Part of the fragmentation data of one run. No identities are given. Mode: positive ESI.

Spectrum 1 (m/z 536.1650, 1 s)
intense (over 25%)	91.058 167.055 299.061 519.139 536.164
moderate (5 to 25%)	149.046 281.051 344.975 359.026 426.325 503.105
faint (up to 5%)	54.998 73.048 76.059 107.884 343.289

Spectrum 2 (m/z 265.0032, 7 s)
intense (over 25%)	256.003 265.003
moderate (5 to 25%)	196.966 241.988
faint (up to 5%)	223.977 237.993

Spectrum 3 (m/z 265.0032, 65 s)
intense (over 25%)	256.003 265.003
moderate (5 to 25%)	196.966 241.987
faint (up to 5%)	223.978 237.992

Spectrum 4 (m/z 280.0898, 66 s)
intense (over 25%)	104.107 221.018 280.092
moderate (5 to 25%)	86.097

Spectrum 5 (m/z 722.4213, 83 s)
intense (over 25%)	184.073
moderate (5 to 25%)	86.097
faint (up to 5%)	60.081 70.987 104.107 125.000 539.295 704.412

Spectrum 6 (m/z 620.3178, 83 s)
intense (over 25%)	184.073 620.310
moderate (5 to 25%)	86.097 211.094 227.128 437.214
faint (up to 5%)	60.081 104.107 125.000 146.982

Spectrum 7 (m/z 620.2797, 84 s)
intense (over 25%)	184.073
moderate (5 to 25%)	86.097 146.982 211.094 227.128 437.214
faint (up to 5%)	60.081 104.107 125.000 405.226

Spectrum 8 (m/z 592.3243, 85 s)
intense (over 25%)	184.073 592.328
moderate (5 to 25%)	86.097
faint (up to 5%)	60.081 104.107 125.000 409.221

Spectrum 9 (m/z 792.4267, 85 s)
intense (over 25%)	184.073
moderate (5 to 25%)	86.097 792.431
faint (up to 5%)	60.082 104.107 125.000

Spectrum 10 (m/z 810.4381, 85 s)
intense (over 25%)	184.073
moderate (5 to 25%)	86.097 810.441
faint (up to 5%)	104.107 125.000

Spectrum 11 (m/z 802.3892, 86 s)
intense (over 25%)	184.073 802.389
moderate (5 to 25%)	86.097
faint (up to 5%)	104.107 125.000

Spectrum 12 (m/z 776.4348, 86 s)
intense (over 25%)	184.073 776.434
moderate (5 to 25%)	86.097 125.000
faint (up to 5%)	60.082 71.008 104.107 758.428

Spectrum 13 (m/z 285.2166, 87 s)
intense (over 25%)	69.046 285.218
moderate (5 to 25%)	225.160
faint (up to 5%)	69.071 81.071 85.029 93.071 95.086 97.102 121.102 125.000 127.051 139.112 157.122 253.155

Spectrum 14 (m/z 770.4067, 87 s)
intense (over 25%)	184.073
moderate (5 to 25%)	86.097
faint (up to 5%)	104.107 125.000

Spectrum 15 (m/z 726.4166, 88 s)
intense (over 25%)	184.073
moderate (5 to 25%)	86.097 726.427
faint (up to 5%)	60.081 104.108 125.000 185.077

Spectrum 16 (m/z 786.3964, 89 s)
intense (over 25%)	184.073
moderate (5 to 25%)	86.097 786.399
faint (up to 5%)	60.082 104.108 125.000

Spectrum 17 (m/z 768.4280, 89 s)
intense (over 25%)	184.073
moderate (5 to 25%)	86.097 768.426
faint (up to 5%)	60.082 104.107 125.000

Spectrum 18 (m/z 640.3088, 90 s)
intense (over 25%)	184.073 640.311
moderate (5 to 25%)	86.097
faint (up to 5%)	60.082 104.108 125.000 185.077 186.078

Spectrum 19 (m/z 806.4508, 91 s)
intense (over 25%)	184.073 806.452
moderate (5 to 25%)	86.097 623.393
faint (up to 5%)	60.081 104.107 125.000

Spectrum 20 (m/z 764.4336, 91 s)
intense (over 25%)	184.073
moderate (5 to 25%)	86.097 764.431
faint (up to 5%)	60.081 104.108 125.000

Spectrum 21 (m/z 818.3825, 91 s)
intense (over 25%)	184.073 818.377
moderate (5 to 25%)	86.097
faint (up to 5%)	104.107 125.000

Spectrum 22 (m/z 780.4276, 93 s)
intense (over 25%)	184.073
moderate (5 to 25%)	86.097 780.433
faint (up to 5%)	104.107 125.000 185.077

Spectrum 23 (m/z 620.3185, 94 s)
intense (over 25%)	184.073 620.320
moderate (5 to 25%)	86.097
faint (up to 5%)	104.107 125.000

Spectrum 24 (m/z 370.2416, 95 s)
intense (over 25%)	370.242
moderate (5 to 25%)	69.046 184.073 197.128 198.132 242.158 338.252
faint (up to 5%)	70.049 86.097 95.061 198.168 211.144 212.148 223.144 224.148 225.160 226.163 239.139 240.142 241.155 338.216

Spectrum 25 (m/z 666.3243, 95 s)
intense (over 25%)	184.073 666.324
moderate (5 to 25%)	86.097
faint (up to 5%)	60.082 104.107 125.000 185.077

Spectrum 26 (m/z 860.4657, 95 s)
intense (over 25%)	184.073 860.469
moderate (5 to 25%)	86.097 125.000
faint (up to 5%)	72.082 104.108 589.316 677.403

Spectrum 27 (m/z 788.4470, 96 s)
intense (over 25%)	184.073 788.439
moderate (5 to 25%)	86.097 605.380
faint (up to 5%)	104.107 125.000 185.078

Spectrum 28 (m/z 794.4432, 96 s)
intense (over 25%)	184.073 794.444
moderate (5 to 25%)	86.097
faint (up to 5%)	60.082 104.107 125.000

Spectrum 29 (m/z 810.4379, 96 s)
intense (over 25%)	184.073
moderate (5 to 25%)	86.097 810.440
faint (up to 5%)	60.082 104.107 125.000

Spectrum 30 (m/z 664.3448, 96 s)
intense (over 25%)	184.073 664.344
moderate (5 to 25%)	86.097 125.000
faint (up to 5%)	60.082 104.107 185.077 421.221 604.287

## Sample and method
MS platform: Q Exactive
Study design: LC-MS/MS data from mouse whole brain lipid extracts and lipid standard mixes were acquired to support FDR-controlled metabolite annotation for imaging mass spectrometry. The runs differ mainly in collision energy and sample type (brain extract vs standard mix).
Material: lipid standard mix
Run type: standard
Method: reverse phase LC, Q Exactive, positive mode
Title: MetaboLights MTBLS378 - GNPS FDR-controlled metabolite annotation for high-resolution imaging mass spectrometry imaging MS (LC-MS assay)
